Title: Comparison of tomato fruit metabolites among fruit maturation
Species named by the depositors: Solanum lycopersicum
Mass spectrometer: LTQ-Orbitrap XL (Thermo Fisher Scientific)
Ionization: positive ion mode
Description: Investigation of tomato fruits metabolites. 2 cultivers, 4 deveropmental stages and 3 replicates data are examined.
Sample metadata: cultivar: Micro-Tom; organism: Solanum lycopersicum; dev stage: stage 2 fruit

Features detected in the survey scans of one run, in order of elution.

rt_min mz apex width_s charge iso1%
0.72 132.998 8.2e5 5 1 12
0.72 105.003 7.6e5 5 1 14
0.72 186.044 7.1e5 5 - -
0.72 129.020 6.7e5 5 - -
0.72 157.015 5.9e5 5 - -
0.72 261.030 5.7e5 5 - -
0.72 130.040 5.0e5 5 - -
0.72 145.017 4.3e5 5 - -
0.72 216.951 4.2e5 5 - -
0.72 255.939 4.1e5 6 - -
0.72 188.077 4.1e5 6 - -
0.72 197.041 4.0e5 6 - -
0.72 303.077 3.9e5 6 - -
0.74 110.009 3.8e7 3 1 3
0.74 146.165 1.9e6 6 - -
0.76 147.113 5.3e5 4 - -
0.78 174.896 1.9e6 6 - -
0.81 212.852 2.2e6 4 - -
0.81 124.923 1.6e6 6 - -
0.81 189.160 9.1e5 6 - -
0.83 256.982 4.6e6 4 - -
0.83 273.136 4.2e5 8 1 20
0.85 104.107 1.5e7 4 1 5
0.85 543.132 2.2e6 14 1 18
0.85 282.087 1.9e6 4 - -
0.85 176.092 8.7e5 15 1 9
0.85 192.055 5.3e5 6 - -
0.85 296.066 4.6e5 7 - -
0.85 465.041 4.5e5 5 - -
0.87 219.026 4.7e7 6 1 6
0.87 104.071 5.9e6 6 1 4
0.87 160.097 1.4e6 7 1 9
0.87 203.053 1.2e6 5 - -
0.87 249.037 7.1e5 6 - -
0.87 273.082 4.2e5 5 - -
0.87 399.144 3.6e5 5 - -
0.89 381.079 5.2e7 11 1 14
0.89 138.055 1.4e7 3 1 7
0.89 148.061 3.7e6 5 1 8
0.89 723.196 3.5e6 6 1 25
0.89 490.177 1.1e6 6 1 20
0.89 365.105 7.5e5 13 1 10
0.89 446.187 4.8e5 5 - -
0.91 138.055 1.2e7 3 1 9
0.91 244.093 3.0e6 5 1 8
0.91 286.092 2.3e6 5 1 13
0.91 112.051 1.9e6 5 - -
0.91 130.050 1.6e6 13 1 5
0.91 147.076 1.6e6 10 1 6
0.91 116.071 9.6e5 5 - -
0.91 131.118 6.6e5 3 - -
0.91 161.092 6.4e5 5 - -
0.91 351.069 5.3e5 10 1 13
0.91 124.039 5.2e5 5 - -
0.91 476.161 4.9e5 14 1 17
0.91 205.118 4.9e5 5 - -
0.91 335.064 4.4e5 6 - -
0.91 187.108 4.1e5 3 - -
0.93 308.091 2.0e7 5 1 11
0.93 348.070 1.5e7 5 1 11
0.93 148.060 6.0e6 8 1 5
0.93 268.104 1.9e6 5 - -
0.93 118.086 1.6e6 6 1 5
0.93 163.060 1.1e6 15 1 7
0.93 145.050 1.0e6 6 - -
0.93 361.053 1.0e6 13 - -
0.93 127.039 1.0e6 6 1 7
0.93 179.049 9.2e5 5 - -
0.93 184.073 6.6e5 10 - -
0.93 194.048 6.4e5 5 - -
0.93 915.224 6.3e5 10 - -
0.93 251.070 6.3e5 3 - -
0.93 332.134 6.0e5 5 - -
0.93 284.099 5.7e5 3 - -
0.93 256.082 5.2e5 5 - -
0.93 136.062 4.3e5 5 - -
0.93 650.208 4.0e5 5 - -
0.93 204.087 4.0e5 18 - -
0.93 230.983 3.9e5 8 - -
0.93 174.076 3.7e5 5 - -
0.93 122.027 3.7e5 8 - -
0.95 325.113 2.6e6 18 1 14
0.95 175.024 9.9e5 13 1 8
0.95 363.069 5.8e5 5 - -
0.95 289.092 4.3e5 18 - -
0.95 393.043 3.6e5 7 - -
0.97 230.990 5.1e7 9 1 7
0.97 215.016 1.4e6 9 1 6
0.97 134.045 1.2e6 10 1 4
0.97 250.038 1.1e6 6 - -
0.97 423.017 7.6e5 9 1 13
0.97 381.088 3.9e5 13 - -
0.99 573.106 9.6e5 13 1 19
0.99 121.065 6.5e5 8 1 8
0.99 138.091 5.9e5 8 - -
0.99 182.081 5.8e5 7 - -
1.01 407.031 5.7e5 17 - -
1.01 611.062 4.1e5 8 1 19
1.02 557.120 7.4e5 12 1 21
1.04 587.094 6.2e5 15 1 24
1.06 360.150 4.9e6 15 1 13
1.06 343.123 1.4e6 15 1 13
1.06 145.050 1.1e6 13 1 7
1.08 210.061 3.4e6 13 - -
1.08 180.087 7.6e5 13 1 7
1.08 589.070 3.6e5 15 1 22
1.10 198.097 8.8e5 16 1 7
1.10 102.091 7.1e5 17 - -
1.14 132.102 4.4e5 11 - -
1.19 427.017 3.8e5 14 1 12
1.21 340.124 1.0e6 9 1 14
1.25 177.039 1.5e6 8 1 6
1.28 175.024 1.4e6 9 - -
1.28 121.122 9.1e5 17 - -
1.28 103.112 4.7e5 94 - -
1.30 348.070 1.5e7 6 1 11
1.30 112.051 5.2e5 5 - -
1.30 244.093 5.0e5 5 - -
1.31 308.091 2.3e7 5 1 12
1.31 210.061 1.9e7 7 1 7
1.31 193.034 1.0e7 5 1 7
1.31 175.024 7.2e6 5 1 7
1.31 147.029 1.4e6 5 1 5
1.31 364.065 1.2e6 5 1 11
1.31 179.048 9.8e5 5 - -
1.31 150.058 8.7e5 5 - -
1.31 157.013 6.7e5 5 - -
1.31 250.038 6.0e5 6 - -
1.31 251.070 5.7e5 5 - -
1.31 324.050 4.7e5 5 1 11
1.31 385.061 4.7e5 6 1 15
1.31 139.003 3.5e5 5 - -
1.33 162.076 9.2e5 6 1 5
1.33 130.050 5.2e5 13 - -
1.33 188.092 4.0e5 7 - -
1.35 308.021 4.8e5 11 2 24
1.38 132.102 1.2e6 4 - -
1.38 438.980 9.6e5 16 1 14
1.38 121.122 7.6e5 15 - -
1.38 113.035 4.8e5 4 - -
1.40 409.019 1.2e6 13 1 14
1.40 245.077 8.3e5 5 1 10
1.40 360.150 5.2e5 15 - -
1.42 284.134 1.2e6 7 1 10
1.42 176.055 8.4e5 8 1 9
1.42 437.973 4.2e5 16 - -
1.42 105.055 3.9e5 7 - -
1.44 158.045 3.6e5 8 - -
1.52 182.081 1.3e6 7 1 11
1.52 188.055 8.4e5 8 1 7
1.52 277.092 5.6e5 16 1 14
1.54 138.091 9.3e5 5 - -
1.54 102.091 7.6e5 15 - -
1.54 121.065 6.5e5 6 - -
1.54 145.050 3.8e5 15 - -
1.56 136.062 4.2e5 5 - -
1.58 132.102 5.4e6 8 1 6
1.58 294.118 4.9e5 10 1 12
1.60 121.065 2.2e6 5 1 11
1.62 268.104 2.1e7 9 1 11
1.62 132.102 5.6e6 13 1 6
1.62 138.091 2.6e6 7 1 9
1.62 136.062 1.3e6 7 1 5
1.62 269.101 3.6e5 7 1 10
1.64 121.065 3.2e6 6 1 8
1.64 138.091 2.7e6 6 1 9
1.64 121.122 6.5e5 9 - -
1.66 339.155 5.4e5 9 1 15
1.73 152.057 4.5e5 5 - -
1.81 284.099 2.6e6 12 1 11
1.81 152.057 1.1e6 10 1 5
1.83 115.039 9.1e5 8 - -
1.83 102.091 8.3e5 14 - -
1.83 121.122 7.1e5 8 - -
1.98 277.092 2.4e6 16 1 12
2.04 115.039 1.8e6 11 1 6
2.07 452.176 1.6e6 15 1 19
2.07 325.113 3.6e5 18 1 14
2.13 121.122 8.4e5 18 - -
2.16 102.091 8.3e5 27 - -
2.26 160.076 7.0e5 11 - -
2.35 207.050 6.7e5 24 1 9
2.35 224.076 6.6e5 16 - -
2.37 177.102 1.2e6 12 - -
2.43 235.180 2.3e6 81 - -
2.48 121.122 8.8e5 26 - -
2.56 160.076 3.3e6 15 1 11
2.61 160.076 3.6e6 6 1 9
2.61 177.102 2.8e6 17 1 11
2.61 166.086 1.1e6 6 - -
2.64 120.081 5.1e5 6 - -
2.71 102.091 8.1e5 36 - -
2.73 120.081 1.0e6 7 1 10
2.73 422.166 4.6e5 19 1 18
2.78 166.086 6.0e6 15 1 11
2.80 120.081 1.2e6 11 1 9
3.07 103.112 4.7e5 23 - -
3.26 102.091 8.7e5 16 - -
3.26 103.112 5.4e5 23 - -
3.49 121.122 8.8e5 12 - -
